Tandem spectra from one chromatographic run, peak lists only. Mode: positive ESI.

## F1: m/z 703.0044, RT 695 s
# m/z|intensidade
90.9989|9
159.0001|35
174.8548|11
227.0023|100
363.0082|50
431.0109|71
494.6737|12
499.0146|33
567.0218|12
669.6095|10
672.5482|10
699.1481|18
699.6512|40
700.1556|16

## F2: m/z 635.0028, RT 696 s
# m/z|intensidade
159.0355|87
159.0634|10
163.0723|12
227.0534|100
363.0945|42
364.0866|18
431.1118|23
432.0976|13
441.7039|10
499.1302|17
564.7399|9
606.1172|10
631.8919|15
632.8077|9

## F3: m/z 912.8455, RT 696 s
# m/z|intensidade
503.4722|30
521.4908|18
552.5248|32
565.5049|53
579.5261|100
580.5308|37
591.5289|16
606.5226|29
607.5330|68
608.5399|22
639.5729|72
640.5802|14
799.9210|13
885.9588|34

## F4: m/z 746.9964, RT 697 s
# m/z|intensidade
227.0551|24
295.0845|8
351.3477|8
461.5327|8
495.7920|11
509.8180|7
665.8392|8
677.8859|8
709.7082|100
710.7159|34
711.7167|13
722.8335|7
745.0936|8
745.1664|23

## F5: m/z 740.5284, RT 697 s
# m/z|intensidade
159.0434|12
227.0529|28
236.2608|10
448.1046|9
539.5091|11
559.5258|82
559.6146|10
560.5341|43
618.5340|12
619.5757|100
620.5818|37
670.7274|10
737.3417|9
737.8544|11

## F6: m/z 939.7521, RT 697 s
# m/z|intensidade
227.0541|22
431.1068|15
537.4738|42
538.4810|23
558.4777|15
585.5161|11
613.5270|14
629.5236|75
630.5267|43
635.1683|12
659.5859|62
660.5899|18
661.5840|23
938.0155|100

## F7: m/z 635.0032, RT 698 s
# m/z|intensidade
151.1418|9
158.8980|10
159.0354|29
200.1001|10
227.0542|100
249.2228|9
281.1818|11
363.0926|63
365.2997|9
431.1129|47
432.1165|15
482.7486|11
499.1312|21
510.7880|12

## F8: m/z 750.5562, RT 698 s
# m/z|intensidade
227.0563|7
385.4124|5
492.7732|5
682.7932|6
709.7081|100
710.7097|51
711.7064|46
712.7137|26
713.7295|9
747.1868|18
747.9145|12
748.1959|37
748.7715|6
748.9203|8

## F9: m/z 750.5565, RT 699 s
# m/z|intensidade
227.0596|10
635.7371|9
653.6299|5
693.6593|9
709.7079|100
710.7122|43
711.7106|86
712.7094|23
713.7208|8
747.1912|9
747.9029|5
748.1997|13
748.8794|5
748.9239|7

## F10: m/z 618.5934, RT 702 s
# m/z|intensidade
107.0013|7
149.1671|5
184.9761|6
207.1942|9
214.2625|5
227.0574|8
275.3447|5
293.3487|6
294.3594|5
348.4328|6
372.4188|7
390.4408|100
391.4445|13
616.7878|7

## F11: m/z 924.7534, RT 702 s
# m/z|intensidade
227.0569|32
537.4714|73
538.4766|41
609.5340|23
610.5511|25
613.5248|33
614.5271|27
642.5971|25
645.5659|54
646.5706|31
885.9520|23
921.0083|100
922.0092|49
922.4340|23

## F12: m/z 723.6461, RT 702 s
# m/z|intensidade
321.0030|45
361.3621|32
421.0766|37
469.4959|32
470.4939|32
495.5213|78
548.7493|38
677.7779|31
685.7549|100
686.7575|66
698.8167|35
720.1589|49
720.8407|74
721.7987|45

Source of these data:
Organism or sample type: Cyanobacteria
Instrument: maXis
Preparation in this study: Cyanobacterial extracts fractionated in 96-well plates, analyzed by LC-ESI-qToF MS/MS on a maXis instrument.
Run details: method: LC-ESI-qToF MS/MS, maXis
Title: Cyanobacteria
